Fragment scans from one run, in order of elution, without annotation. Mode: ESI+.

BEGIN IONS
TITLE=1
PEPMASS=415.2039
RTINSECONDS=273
91.015 59
107.049 104
108.052 22
110.034 32
119.051 999
120.054 109
133.032 30
135.049 140
136.050 22
210.198 33
END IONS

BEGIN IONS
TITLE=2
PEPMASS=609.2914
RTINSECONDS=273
119.050 490
120.053 70
135.048 295
136.050 54
138.034 61
195.063 999
196.066 104
230.093 38
437.187 174
438.184 46
END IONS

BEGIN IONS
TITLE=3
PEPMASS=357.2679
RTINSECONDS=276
95.047 544
105.034 469
121.068 519
133.069 920
135.085 912
147.087 999
149.102 550
161.104 909
175.121 555
357.268 684
END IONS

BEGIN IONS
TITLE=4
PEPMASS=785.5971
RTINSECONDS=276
215.158 93
247.148 60
257.209 66
339.259 107
357.268 999
358.272 376
359.275 101
437.189 52
622.031 52
END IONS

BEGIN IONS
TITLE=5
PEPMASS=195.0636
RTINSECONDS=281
83.019 109
98.022 34
109.003 67
110.035 252
123.008 137
132.926 29
138.035 999
139.038 45
154.045 45
195.063 315
END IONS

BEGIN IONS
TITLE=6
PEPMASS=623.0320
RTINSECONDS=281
331.943 129
393.962 236
413.970 127
415.965 145
455.982 220
475.990 239
477.985 373
540.003 999
558.014 345
623.032 824
END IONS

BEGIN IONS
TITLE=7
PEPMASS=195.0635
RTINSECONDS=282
83.019 91
98.023 40
109.003 35
110.035 259
111.040 26
123.009 190
138.034 999
139.038 51
154.044 49
195.063 282
END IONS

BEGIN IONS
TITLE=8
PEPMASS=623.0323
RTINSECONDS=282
331.942 153
393.961 207
413.969 161
415.966 153
455.982 198
475.989 214
477.984 386
540.003 999
558.014 338
623.032 892
END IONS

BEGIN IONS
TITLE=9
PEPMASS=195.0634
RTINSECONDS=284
83.019 83
109.003 55
110.035 260
123.008 156
124.080 26
132.926 28
138.034 999
139.037 72
154.043 49
195.064 273
END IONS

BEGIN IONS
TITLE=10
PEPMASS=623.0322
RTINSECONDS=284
331.941 106
393.961 246
413.970 162
415.963 139
455.981 217
475.989 251
477.984 416
540.003 999
558.015 383
623.031 957
END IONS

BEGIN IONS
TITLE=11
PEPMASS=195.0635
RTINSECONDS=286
69.001 23
70.020 27
83.019 91
109.003 54
110.035 316
123.009 182
138.035 999
139.036 42
154.045 41
195.064 208
END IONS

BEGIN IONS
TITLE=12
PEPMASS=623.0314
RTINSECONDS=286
331.942 132
393.961 260
413.969 147
415.965 142
455.981 180
475.988 219
477.985 392
540.004 999
558.015 317
623.032 858
END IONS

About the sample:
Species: Paenibacillus
MS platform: impact HD
Sample: material: bacterial culture extract; time: 96 h; medium: BHI
Dataset: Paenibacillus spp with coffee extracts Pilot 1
